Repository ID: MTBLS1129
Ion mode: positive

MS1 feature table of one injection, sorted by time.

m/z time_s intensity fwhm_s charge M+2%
232.931 4 5.8e3 10 - -
274.968 6 3.0e3 3 - -
307.914 6 2.8e3 6 - -
230.893 6 2.9e3 2 - -
241.979 7 2.8e3 7 - -
220.169 7 3.9e3 4 - -
301.080 7 2.8e3 10 - -
220.172 8 4.2e3 5 - -
199.191 8 3.0e3 15 - -
307.908 9 2.8e3 7 - -
239.966 10 3.6e3 3 - -
307.913 11 2.8e3 3 - -
218.977 12 4.1e3 15 - -
220.169 12 3.7e3 3 - -
167.548 14 3.2e3 3 - -
146.976 14 3.0e3 14 - -
307.908 14 3.0e3 6 - -
194.155 14 4.8e3 11 - -
126.990 14 3.5e3 10 - -
232.930 15 5.2e3 6 - -
220.166 15 3.6e3 3 - -
305.151 16 2.3e4 1 - -
139.990 16 2.2e4 2 - -
259.143 16 1.6e4 1 - -
301.115 16 9.7e3 1 - -
322.141 16 8.0e3 1 - -
307.146 16 7.7e3 1 - -
303.113 16 7.5e3 1 - -
141.000 16 7.3e3 16 - -
98.962 16 5.9e3 2 - -
299.115 16 4.9e3 1 - -
296.122 16 4.1e3 1 - -
230.889 16 3.5e3 7 - -
263.134 16 2.9e3 3 - -
293.122 16 9.0e3 3 - -
185.022 17 5.2e3 3 - -
305.151 18 1.7e4 1 - -
273.955 18 1.4e4 2 - -
215.225 18 7.7e3 3 - -
307.147 18 6.2e3 1 - -
145.008 18 5.9e3 2 - -
258.985 18 8.0e3 2 - -
126.998 18 7.6e3 2 - -
199.613 18 7.3e3 2 2 -
168.026 18 6.2e3 2 - -
186.036 18 4.0e3 2 - -
177.572 18 3.2e3 2 - -
262.010 18 2.0e4 1 - -
169.047 18 2.0e4 2 - -
146.031 18 1.5e4 2 - -
216.953 18 1.0e4 2 - -
124.041 18 1.0e4 2 - -
323.094 18 1.0e4 2 1 -
200.975 18 9.0e3 1 - -
125.038 18 8.3e3 2 - -
168.566 18 7.6e3 2 - -
300.079 18 7.3e3 2 - -
302.039 18 7.2e3 1 - -
341.103 18 6.8e3 2 - -
245.237 18 6.8e3 2 - -
159.560 18 5.7e3 2 - -
244.168 18 5.2e3 2 - -
195.995 18 5.1e3 1 - -
178.123 18 5.1e3 2 - -
275.990 18 4.4e3 2 - -
239.035 18 4.4e3 2 - -
186.635 18 3.4e3 2 - -
149.953 18 3.2e3 2 - -
372.263 18 2.8e3 2 - -
73.532 19 5.6e3 2 - -
199.943 19 4.0e3 2 - -
84.080 19 1.2e4 1 - -
185.116 19 3.5e3 2 - -
262.143 19 2.9e3 2 - -
156.078 19 1.5e4 1 - -
424.898 19 6.9e3 1 - -
578.944 20 1.7e4 1 - -
562.969 20 1.3e4 1 - -
510.954 20 1.2e4 1 - -
225.026 20 1.1e4 1 - -
226.952 20 9.5e3 1 - -
472.824 20 9.4e3 1 - -
540.813 20 7.7e3 1 - -
291.015 20 7.6e3 1 - -
158.965 20 6.8e3 2 - -
388.859 20 6.3e3 1 - -
188.175 20 5.8e3 2 - -
338.846 20 5.4e3 1 - -
508.865 20 5.3e3 1 1 -
200.042 20 5.1e3 2 - -
546.999 20 4.9e3 1 - -
252.884 20 3.0e3 1 - -
216.017 20 2.2e4 1 - -
374.975 20 2.1e4 2 - -
646.764 20 2.1e4 1 - -
614.817 20 2.1e4 1 - -
578.780 20 2.0e4 1 - -
480.840 20 1.9e4 1 - -
358.839 20 1.9e4 1 - -
124.923 20 1.7e4 1 - -
